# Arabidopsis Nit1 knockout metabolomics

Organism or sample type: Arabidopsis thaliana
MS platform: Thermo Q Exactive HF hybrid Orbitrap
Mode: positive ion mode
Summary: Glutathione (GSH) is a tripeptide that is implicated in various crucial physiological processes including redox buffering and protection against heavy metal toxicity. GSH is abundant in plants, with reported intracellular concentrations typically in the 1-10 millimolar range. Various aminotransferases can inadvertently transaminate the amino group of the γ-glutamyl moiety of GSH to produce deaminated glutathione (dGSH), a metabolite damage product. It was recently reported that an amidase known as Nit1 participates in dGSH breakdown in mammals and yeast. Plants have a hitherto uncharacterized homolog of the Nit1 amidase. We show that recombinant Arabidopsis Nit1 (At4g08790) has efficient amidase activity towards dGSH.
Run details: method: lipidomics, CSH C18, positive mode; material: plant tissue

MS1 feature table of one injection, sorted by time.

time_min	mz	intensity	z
0.10	149.0235	2.9e6	-
0.14	149.0235	2.6e6	-
0.30	141.0005	2.9e6	-
0.30	214.1020	8.4e5	1
0.31	214.0802	8.4e5	-
0.38	202.1260	4.2e6	-
0.38	400.1460	2.3e6	-
0.38	349.0881	1.7e6	-
0.38	436.1432	1.2e6	-
0.38	380.0801	1.1e6	-
0.38	212.0587	5.2e6	-
0.38	258.1101	4.6e6	-
0.38	149.0234	4.0e6	-
0.38	148.0797	3.6e6	-
0.38	611.1610	3.0e6	1
0.38	365.1054	3.0e6	-
0.38	741.2239	2.4e6	-
0.38	236.1676	2.1e6	-
0.38	237.0692	2.0e6	-
0.38	160.0756	1.8e6	-
0.38	166.0532	1.1e6	-
0.38	372.1144	7.0e5	-
0.39	194.0849	5.1e6	-
0.39	381.0797	5.0e6	1
0.39	332.1341	4.4e6	-
0.39	299.1161	3.8e6	-
0.39	358.1129	3.4e6	1
0.39	360.1502	3.1e6	1
0.39	433.1130	2.6e6	1
0.39	158.0812	1.9e6	-
0.39	625.1761	1.8e6	-
0.39	337.0890	1.4e6	-
0.39	320.1341	1.0e6	-
0.39	302.1350	9.7e5	-
0.39	373.1283	9.3e5	-
0.39	287.0554	9.1e5	-
0.39	649.1174	6.3e5	-
0.39	400.2355	5.8e5	-
0.39	219.0267	5.2e6	-
0.39	633.1213	4.2e6	1
